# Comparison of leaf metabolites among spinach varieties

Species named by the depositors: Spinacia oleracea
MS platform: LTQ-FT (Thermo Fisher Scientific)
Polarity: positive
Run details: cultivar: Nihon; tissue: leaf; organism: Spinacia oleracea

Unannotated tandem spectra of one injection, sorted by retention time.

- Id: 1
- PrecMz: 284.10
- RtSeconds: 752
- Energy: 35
   ProductMz      rel_int
=========================
      152.11          100

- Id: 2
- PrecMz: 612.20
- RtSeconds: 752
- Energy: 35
   ProductMz      rel_int
=========================
      195.18           16
      196.16            7
      365.78           13
      367.31           16
      369.41            6
      370.19            7
      397.17           26
      398.13           47
      399.19           86
      400.32           40
      437.21            6
      438.28           11
      448.15           15
      449.28           68
      450.24          100
      451.18           49
      579.23           27
      580.27           18

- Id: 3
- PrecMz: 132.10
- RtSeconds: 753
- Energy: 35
   ProductMz      rel_int
=========================
       86.29          100

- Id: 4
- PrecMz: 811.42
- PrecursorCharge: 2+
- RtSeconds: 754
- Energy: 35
   ProductMz      rel_int
=========================
      308.21            3
      666.39           16
      680.16           46
      680.93           12
      722.89           17
      727.98            6
      736.91          100
      737.98            3
      788.27           13
      789.05            5
      793.54            5
      994.54            3
     1065.39            4
     1066.50            9
     1164.57            6
     1165.52           16
     1166.58            5
     1222.59            8

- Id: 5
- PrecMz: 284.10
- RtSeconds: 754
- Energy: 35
   ProductMz      rel_int
=========================
      152.14          100

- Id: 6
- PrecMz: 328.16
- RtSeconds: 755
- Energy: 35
   ProductMz      rel_int
=========================
      131.27           20
      148.41            6
      149.07          100
      213.12           10
      218.21            4
      249.17            4
      282.06            8
      283.36           14
      284.06           39
      285.17            5
      292.42           37
      293.14            8
      306.17            6
      309.38           12
      310.60           77
      314.13           14
      318.70            4
      319.42            5

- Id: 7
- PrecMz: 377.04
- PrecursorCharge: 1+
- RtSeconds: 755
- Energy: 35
   ProductMz      rel_int
=========================
      308.07           35
      309.07          100

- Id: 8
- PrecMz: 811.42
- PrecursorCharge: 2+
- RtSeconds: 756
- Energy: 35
   ProductMz      rel_int
=========================
      666.41           18
      680.21           54
      680.98           24
      722.91           18
      727.67            4
      728.39            5
      736.77          100
      737.48           35
      788.59           23
      793.72            9
      995.55            5
     1065.53            4
     1066.42            9
     1164.48            8
     1165.51           16
     1166.63            7
     1221.68            3
     1222.55           11

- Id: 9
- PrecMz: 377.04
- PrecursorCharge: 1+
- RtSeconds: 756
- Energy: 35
   ProductMz      rel_int
=========================
      307.98           33
      308.96          100

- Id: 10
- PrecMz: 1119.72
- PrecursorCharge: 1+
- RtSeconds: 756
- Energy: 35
   ProductMz      rel_int
=========================
      668.17           28
     1101.67          100

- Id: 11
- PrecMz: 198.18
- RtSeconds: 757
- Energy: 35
   ProductMz      rel_int
=========================
       67.27           21
       69.26           53
       79.33           21
       81.32           60
       83.30           93
       86.27           33
       93.23           53
       95.28           52
       97.22          100
      100.32           23
      107.28           66
      111.33           32
      114.24           40
      121.29           64
      128.33           34
      163.18           25
      180.18           62
      181.26           25

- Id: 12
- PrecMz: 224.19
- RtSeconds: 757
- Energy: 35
   ProductMz      rel_int
=========================
      121.33            5
      122.28            6
      153.29            4
      154.26            4
      161.08            4
      165.10           15
      178.10            5
      180.13            5
      182.34            6
      183.04           20
      187.38            4
      196.24            7
      197.34            4
      202.76            4
      203.39            5
      206.20           47
      207.12          100
      214.98            8

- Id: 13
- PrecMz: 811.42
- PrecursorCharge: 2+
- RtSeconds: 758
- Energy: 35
   ProductMz      rel_int
=========================
      666.33           12
      680.23           55
      680.98           17
      722.78           11
      723.52            5
      728.05            5
      736.75          100
      737.53           33
      788.48           23
      793.58            9
      995.52            3
     1066.49            7
     1164.50           10
     1165.51           23
     1166.55            6
     1221.49            4
     1222.58            9
     1223.52            4

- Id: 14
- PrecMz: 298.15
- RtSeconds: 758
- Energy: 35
   ProductMz      rel_int
=========================
      119.22          100
      163.12            3
      166.20            8
      244.48            3
      245.08           44
      252.15            3
      261.50            5
      262.29           15
      263.01           60
      266.18            3
      277.81            2
      278.81            8
      280.03           61
      280.75           81
      289.14           23

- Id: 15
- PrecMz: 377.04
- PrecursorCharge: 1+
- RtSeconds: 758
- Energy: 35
   ProductMz      rel_int
=========================
      308.07           40
      308.97          100

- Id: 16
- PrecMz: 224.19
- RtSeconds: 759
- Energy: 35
   ProductMz      rel_int
=========================
       98.06            4
      121.96            6
      153.11            4
      154.21            6
      161.88            4
      165.11           11
      178.02           12
      182.39            8
      183.16           29
      193.12            3
      196.05            6
      200.64            7
      202.31            3
      206.19           28
      207.18          100
      208.16           10
      214.94            3
      215.91            3

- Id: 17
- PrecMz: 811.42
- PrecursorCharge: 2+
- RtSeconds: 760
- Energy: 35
   ProductMz      rel_int
=========================
      666.18           12
      666.91            3
      680.28           47
      680.99           16
      722.87           13
      728.07            8
      736.32           10
      736.99          100
      788.50           20
      793.59           11
      995.38            3
     1065.39            3
     1066.48            8
     1164.57            7
     1165.48           16
     1166.50            5
     1221.77            4
     1222.58            6

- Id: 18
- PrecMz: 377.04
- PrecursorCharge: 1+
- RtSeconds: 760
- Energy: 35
   ProductMz      rel_int
=========================
      308.01           32
      308.99          100

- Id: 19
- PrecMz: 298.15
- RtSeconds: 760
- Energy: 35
   ProductMz      rel_int
=========================
      101.27            2
      119.22           62
      166.35            3
      244.53            4
      245.19           23
      260.25            3
      262.08            9
      262.85           37
      278.86            3
      280.57          100
      289.09           20

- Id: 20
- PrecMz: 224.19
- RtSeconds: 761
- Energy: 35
   ProductMz      rel_int
=========================
      122.23           11
      141.14            6
      152.33            5
      154.25            5
      156.08            7
      165.20           15
      178.01           20
      182.56            6
      183.16           37
      193.06            5
      196.03            6
      200.63            7
      202.22            6
      203.32           11
      206.08           35
      207.19          100
      212.80            6
      214.68           12

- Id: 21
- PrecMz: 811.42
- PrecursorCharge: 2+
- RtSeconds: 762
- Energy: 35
   ProductMz      rel_int
=========================
      665.90            6
      666.55           14
      680.16           53
      680.91           17
      722.70           13
      723.38            7
      727.71            4
      728.47            4
      736.71          100
      737.41           28
      788.48           21
      793.66           10
     1065.42            6
     1066.51            6
     1164.52           11
     1165.46           19
     1221.48            5
     1222.48            8

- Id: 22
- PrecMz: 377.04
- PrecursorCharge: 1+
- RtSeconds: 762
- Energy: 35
   ProductMz      rel_int
=========================
      307.98           26
      309.07          100

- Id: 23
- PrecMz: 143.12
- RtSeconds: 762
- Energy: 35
   ProductMz      rel_int
=========================
       85.22            2
       97.29            8
      101.29            3
      102.19            6
      115.18            6
      122.27           17
      125.18          100
      130.82            7
      134.05            7

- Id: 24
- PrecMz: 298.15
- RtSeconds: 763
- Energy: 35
   ProductMz      rel_int
=========================
      101.20            5
      119.14           99
      166.20           17
      180.33            4
      242.04            7
      244.90           50
      252.13            7
      252.95            5
      254.06            6
      256.95           10
      261.81           20
      262.85           82
      265.94            3
      277.92            3
      279.86           65
      280.81          100
      288.61           16
      289.24           32

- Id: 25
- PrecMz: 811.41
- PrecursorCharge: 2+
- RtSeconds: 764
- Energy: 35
   ProductMz      rel_int
=========================
      666.16           18
      671.52            4
      680.25           55
      680.95           15
      722.94           17
      727.96            5
      736.77          100
      737.46           33
      788.46           30
      793.59           14
     1065.34            4
     1066.41           10
     1067.42            4
     1164.43           10
     1165.53           19
     1166.48            6
     1221.63            5
     1222.53            8

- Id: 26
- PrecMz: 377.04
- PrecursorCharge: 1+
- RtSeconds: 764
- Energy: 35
   ProductMz      rel_int
=========================
      307.96           30
      308.97          100

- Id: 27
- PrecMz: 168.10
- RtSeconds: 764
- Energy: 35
   ProductMz      rel_int
=========================
      151.17          100

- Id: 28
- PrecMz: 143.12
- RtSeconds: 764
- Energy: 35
   ProductMz      rel_int
=========================
       71.23            5
       97.25            8
      101.33            2
      102.14            4
      115.15            3
      122.00           11
      122.75            3
      125.25          100
      131.00            3
      134.02            4

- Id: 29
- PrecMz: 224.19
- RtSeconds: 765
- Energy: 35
   ProductMz      rel_int
=========================
      122.17            5
      138.15            2
      153.15            2
      165.19           12
      178.14           10
      181.73            2
      183.12           15
      188.09            2
      193.00            3
      196.32            3
      202.88            4
      204.12            2
      206.17           15
      207.20          100
      214.93            9
      215.65            5

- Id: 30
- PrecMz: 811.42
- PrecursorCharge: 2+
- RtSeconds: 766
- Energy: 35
   ProductMz      rel_int
=========================
      666.12           12
      666.96            4
      680.19           44
      680.85           16
      722.77            9
      723.50            4
      727.91            4
      736.91          100
      788.30           11
      788.97            6
      793.55            8
      995.44            3
     1065.46            3
     1066.50            7
     1164.74            7
     1165.60           12
     1166.47            4
     1222.51            5

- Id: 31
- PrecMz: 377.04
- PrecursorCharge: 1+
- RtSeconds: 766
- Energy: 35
   ProductMz      rel_int
=========================
      307.99           32
      309.06          100

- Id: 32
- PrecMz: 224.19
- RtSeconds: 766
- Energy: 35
   ProductMz      rel_int
=========================
      122.20            5
      153.27            4
      154.30            4
      160.20            3
      165.16            8
      170.18            2
      178.17           10
      180.22            2
      182.26            3
      183.13           25
      189.07            3
      196.02           10
      206.05           27
      207.11          100
      208.37           21
      214.93            6
      215.82           11

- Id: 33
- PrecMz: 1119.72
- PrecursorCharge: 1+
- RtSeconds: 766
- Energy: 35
   ProductMz      rel_int
=========================
     1055.34          100
     1066.59           41

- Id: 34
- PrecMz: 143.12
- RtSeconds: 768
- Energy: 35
   ProductMz      rel_int
=========================
       71.29            4
       97.12            8
      102.20            4
      115.26            4
      122.19           11
      122.82            3
      125.25          100
      130.89            4
      131.54            2
      133.57            2

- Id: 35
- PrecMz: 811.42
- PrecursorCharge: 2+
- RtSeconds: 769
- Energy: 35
   ProductMz      rel_int
=========================
      666.15           14
      666.95            8
      680.19           41
      680.99           18
      722.95           18
      728.49            6
      736.31           18
      736.93          100
      737.95            8
      788.44           18
      793.57           10
      995.32            4
     1065.48            6
     1066.43            5
     1164.38            7
     1165.53           18
     1166.62            5
     1222.47            7

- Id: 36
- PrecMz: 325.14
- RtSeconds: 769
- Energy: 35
   ProductMz      rel_int
=========================
      118.21            2
      145.19          100
      163.24           10
      212.15            2
      268.15           43
      269.25            9

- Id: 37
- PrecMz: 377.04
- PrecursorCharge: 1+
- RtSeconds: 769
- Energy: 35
   ProductMz      rel_int
=========================
      307.99           31
      309.08          100

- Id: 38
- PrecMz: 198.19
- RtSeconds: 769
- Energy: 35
   ProductMz      rel_int
=========================
       69.36           46
       71.31           19
       72.35           29
       79.37           19
       81.19           55
       83.33           76
       86.41           20
       93.27           54
       95.34           55
       97.20          100
      100.36           25
      107.30           52
      111.34           24
      114.37           32
      121.29           64
      128.29           42
      163.21           28
      180.12           57

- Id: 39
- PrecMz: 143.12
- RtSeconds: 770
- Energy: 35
   ProductMz      rel_int
=========================
       71.24            3
       97.24            5
      102.18            6
      115.27            3
      122.07           23
      122.81            2
      125.23          100
      131.02            8
      134.12            3

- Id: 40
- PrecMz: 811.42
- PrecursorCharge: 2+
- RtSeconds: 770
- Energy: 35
   ProductMz      rel_int
=========================
      666.20           13
      666.97            3
      679.74            8
      680.46           54
      681.31            6
      722.86           15
      728.01            5
      736.91          100
      737.94            6
      788.50           21
      789.46            2
      793.70            7
     1065.59            5
     1066.34            3
     1164.43            6
     1165.45           11
     1166.56            5
     1222.59            8

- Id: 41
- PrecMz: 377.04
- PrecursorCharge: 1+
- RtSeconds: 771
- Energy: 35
   ProductMz      rel_int
=========================
      308.06           39
      309.00          100

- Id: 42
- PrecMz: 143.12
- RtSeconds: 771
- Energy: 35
   ProductMz      rel_int
=========================
       71.31            2
       97.26            5
      101.17            3
      102.20            6
      115.17            4
      122.11           16
      125.12          100
      130.84            3

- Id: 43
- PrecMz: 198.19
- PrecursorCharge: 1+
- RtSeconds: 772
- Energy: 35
   ProductMz      rel_int
=========================
       69.28           36
       81.26           54
       83.30          100
       86.30           25
       93.28           42
       95.30           66
       97.33           85
      100.21           38
      107.29           51
      110.67           24
      111.34           27
      114.26           35
      121.28           60
      125.27           28
      128.33           24
      135.35           23
      180.16           48
      181.20           27

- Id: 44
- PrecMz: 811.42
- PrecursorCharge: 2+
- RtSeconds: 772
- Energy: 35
   ProductMz      rel_int
=========================
      666.27            9
      666.92            6
      679.88           13
      680.59           43
      722.91           15
      728.23            4
      736.91          100
      737.87            4
      788.64           18
      793.54            5
      794.35            3
     1065.43            3
     1066.35            5
     1164.64            5
     1165.55           12
     1166.55            5
     1222.51            8
     1223.53            3

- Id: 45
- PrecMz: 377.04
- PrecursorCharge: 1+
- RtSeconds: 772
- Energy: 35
   ProductMz      rel_int
=========================
      308.00           31
      308.97          100

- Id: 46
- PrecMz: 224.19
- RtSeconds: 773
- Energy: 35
   ProductMz      rel_int
=========================
      152.13            5
      152.75            3
      154.33            3
      159.12            4
      165.22            6
      177.01            3
      178.21           11
      181.94            5
      183.06           33
      188.84            4
      193.33            3
      196.32           10
      201.58            8
      206.22           23
      207.14          100
      208.13            9
      215.53           13
      218.38            5

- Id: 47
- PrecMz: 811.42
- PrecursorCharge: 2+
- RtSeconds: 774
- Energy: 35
   ProductMz      rel_int
=========================
      666.37           16
      680.20           47
      680.89           13
      722.86           16
      723.69            4
      728.03            8
      736.75          100
      737.44           26
      788.46           20
      793.28            7
      794.05           10
      995.48            4
     1065.35            4
     1066.48            9
     1164.50            7
     1165.47           19
     1166.64            6
     1222.48           11

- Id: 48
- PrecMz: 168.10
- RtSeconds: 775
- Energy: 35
   ProductMz      rel_int
=========================
      151.18          100

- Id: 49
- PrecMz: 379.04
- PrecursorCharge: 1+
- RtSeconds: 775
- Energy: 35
   ProductMz      rel_int
=========================
      310.00           34
      310.98          100

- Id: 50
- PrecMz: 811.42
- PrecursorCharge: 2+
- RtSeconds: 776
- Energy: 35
   ProductMz      rel_int
=========================
      666.18           12
      680.27           39
      680.94           13
      722.77           11
      723.44            3
      728.25            6
      736.88          100
      788.39           16
      793.61            6
      994.34            3
      995.43            3
     1065.49            3
     1066.38            7
     1164.50            7
     1165.53           16
     1166.53            4
     1221.65            4
     1222.58            8

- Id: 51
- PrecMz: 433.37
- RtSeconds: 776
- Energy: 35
   ProductMz      rel_int
=========================
      150.22            3
      175.31            4
      199.21          100
      201.08            2
      253.05            2
      271.16            6
      314.18           14
      325.58            2
      343.67            4
      389.20           62
      390.12            4
      395.41            3
      397.43            3
      398.81            4
      399.42            3
      415.12           11
      423.22            4
      424.54            2

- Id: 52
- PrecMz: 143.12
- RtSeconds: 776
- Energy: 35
   ProductMz      rel_int
=========================
       69.27            3
       97.19            5
      101.36            3
      102.19            3
      122.20           12
      125.25          100
      131.10            3

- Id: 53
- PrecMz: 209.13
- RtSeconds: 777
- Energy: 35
   ProductMz      rel_int
=========================
      103.26            6
      146.14           17
      149.09           10
      151.22            9
      153.26            6
      163.08           63
      167.24           12
      173.32            7
      177.16           79
      180.17           10
      181.14           22
      185.65           10
      191.13          100
      193.18           39
      194.36            9
      199.53           13
      200.15            8
      203.19            8

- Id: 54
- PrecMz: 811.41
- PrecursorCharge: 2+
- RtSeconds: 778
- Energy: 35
   ProductMz      rel_int
=========================
      666.15           10
      680.32           55
      722.95           14
      727.75            4
      728.48            4
      736.77          100
      737.43           27
      788.39           18
      793.28            4
      794.02            8
      995.52            4
     1065.42            4
     1066.39            8
     1164.44           10
     1165.57           18
     1166.55            5
     1222.44            8
     1223.51            4

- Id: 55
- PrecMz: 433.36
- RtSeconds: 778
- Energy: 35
   ProductMz      rel_int
=========================
      150.28            3
      199.32          100
      271.08            3
      314.15            3
      381.77            2
      388.65            5
      389.27           30
      399.33            4
      411.24            3
      415.15            3
      421.36            3

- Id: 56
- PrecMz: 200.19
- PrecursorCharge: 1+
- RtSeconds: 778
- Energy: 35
   ProductMz      rel_int
=========================
       60.35           10
       72.29           24
       73.35           11
       86.18            2
       89.25           12
       90.34            7
       97.15            3
      114.24           57
      115.21           41
      128.24           75
      129.31           77
      131.22            8
      132.31            7
      182.22           24
      183.21          100

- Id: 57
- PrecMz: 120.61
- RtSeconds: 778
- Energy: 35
   ProductMz      rel_int
=========================
       58.53            6
       67.55            7
       71.71            9
       74.31           27
       91.21           12
       92.34           69
       93.32           17
       94.31            6
       97.90           17
       99.72           90
      100.82            8
      102.39           34
      103.28           17
      105.65            6
      106.87           11
      108.77           11
      111.21          100
      117.29           13

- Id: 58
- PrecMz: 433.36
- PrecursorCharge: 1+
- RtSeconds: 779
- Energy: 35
   ProductMz      rel_int
=========================
      175.21            3
      199.30          100
      219.16            3
      271.15            9
      314.21            8
      388.13            3
      389.20           50
      395.23            3
      396.69            3
      399.21            3
      415.20            4
      423.95            7

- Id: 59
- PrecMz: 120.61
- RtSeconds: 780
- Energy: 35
   ProductMz      rel_int
=========================
       55.37            3
       62.30            6
       72.31           13
       74.34           10
       77.18            5
       89.64            9
       91.19           32
       92.27          100
       93.23           40
       99.75           97
      102.22           35
      103.13           27
      108.31           25
      111.29           38

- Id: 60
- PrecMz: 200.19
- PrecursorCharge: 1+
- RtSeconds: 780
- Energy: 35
   ProductMz      rel_int
=========================
       60.41            8
       61.38            2
       72.26           20
       73.33            9
       89.30            7
       90.43            4
       98.30            3
      114.27           45
      115.28           42
      128.19           53
      129.31           76
      131.29            8
      132.25            6
      159.09            2
      182.25           15
      183.26          100

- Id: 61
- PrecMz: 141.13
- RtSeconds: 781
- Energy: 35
   ProductMz      rel_int
=========================
       71.44            5
       81.55           10
       85.28            5
       95.25           36
       96.37            5
       97.30           25
       99.11           18
      100.20            5
      109.28           12
      111.31            7
      113.27           54
      118.35            5
      120.44           50
      123.18          100
      124.23            6
      129.50           45
      132.01           26

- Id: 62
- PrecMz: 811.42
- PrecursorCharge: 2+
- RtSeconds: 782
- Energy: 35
   ProductMz      rel_int
=========================
      666.20           15
      666.91            4
      679.94           15
      680.58           46
      722.77           15
      736.34           14
      736.95          100
      737.94            6
      788.43           24
      793.39            4
      794.12            6
     1065.41            4
     1066.56            7
     1164.54            7
     1165.53           18
     1166.45            6
     1221.57            4
     1222.50            6

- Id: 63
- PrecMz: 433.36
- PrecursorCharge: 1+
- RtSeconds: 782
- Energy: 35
   ProductMz      rel_int
=========================
      150.21           10
      199.34           63
      209.11            6
      227.17            8
      271.13           18
      314.06           12
      343.75            8
      346.20            9
      359.77            6
      366.29            7
      387.12           13
      389.23          100
      399.19           10
      415.08           19
      418.40            6
      422.08            6
      423.90           16
      424.76           12

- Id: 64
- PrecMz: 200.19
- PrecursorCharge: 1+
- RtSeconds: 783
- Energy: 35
   ProductMz      rel_int
=========================
       60.31            9
       61.28            3
       72.32           26
       73.32           13
       89.26           15
       90.29            6
      113.21            5
      114.27           67
      115.24           39
      128.23           91
      129.24           79
      131.28           15
      132.23            8
      140.26            6
      182.26           40
      183.24          100

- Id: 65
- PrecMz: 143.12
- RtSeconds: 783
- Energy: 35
   ProductMz      rel_int
=========================
       97.20            8
      102.20            8
      115.13            4
      122.11           21
      122.75            5
      125.16          100
      130.99            5

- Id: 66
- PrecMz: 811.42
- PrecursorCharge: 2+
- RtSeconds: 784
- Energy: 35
   ProductMz      rel_int
=========================
      666.42           21
      680.21           53
      680.94           16
      722.72           13
      723.43            4
      728.04            4
      736.77          100
      737.45           28
      788.22           19
      788.92            9
      793.63            9
     1065.39            5
     1066.52            7
     1164.51            7
     1165.47           18
     1166.55            6
     1221.54            4
     1222.58            7

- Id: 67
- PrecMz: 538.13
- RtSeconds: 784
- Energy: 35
   ProductMz      rel_int
=========================
      231.10            8
      306.05           14
      317.06            6
      333.97          100
      409.01           60
      520.13           11

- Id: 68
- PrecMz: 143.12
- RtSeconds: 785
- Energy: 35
   ProductMz      rel_int
=========================
       71.23            4
       97.33            5
      101.41            5
      102.28            7
      107.34            3
      122.16           13
      122.88            3
      125.18          100
      131.09            4

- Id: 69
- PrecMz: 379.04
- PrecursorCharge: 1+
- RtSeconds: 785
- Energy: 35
   ProductMz      rel_int
=========================
      310.00           34
      310.97          100

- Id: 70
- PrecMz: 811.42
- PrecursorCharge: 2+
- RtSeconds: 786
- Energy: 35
   ProductMz      rel_int
=========================
      666.20           12
      679.90           12
      680.56           51
      722.86           14
      723.52            5
      728.06            9
      736.82          100
      737.50           21
      788.55           19
      793.60           13
      995.61            5
     1065.72            4
     1066.48            7
     1164.57           12
     1165.47           18
     1166.55            6
     1221.57            4
     1222.54            8

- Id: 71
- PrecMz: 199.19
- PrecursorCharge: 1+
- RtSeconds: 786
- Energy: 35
   ProductMz      rel_int
=========================
       60.36            7
       72.40           23
       86.20            3
       89.29           11
       97.19            5
      113.18           13
      114.32           57
      128.22          100
      131.33           11
      139.21           10
      182.20           82

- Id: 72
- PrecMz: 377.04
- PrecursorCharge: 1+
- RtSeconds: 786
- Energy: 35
   ProductMz      rel_int
=========================
      308.04           31
      309.03          100

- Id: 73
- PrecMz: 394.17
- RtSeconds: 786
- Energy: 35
   ProductMz      rel_int
=========================
      168.17            3
      179.09            6
      197.08           13
      290.91            3
      319.07          100
      358.32           10
      376.16            8
      384.75            9

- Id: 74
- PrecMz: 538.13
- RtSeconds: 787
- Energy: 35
   ProductMz      rel_int
=========================
      231.11            7
      306.11           10
      317.03            7
      334.09          100
      409.06           69
      520.07           14
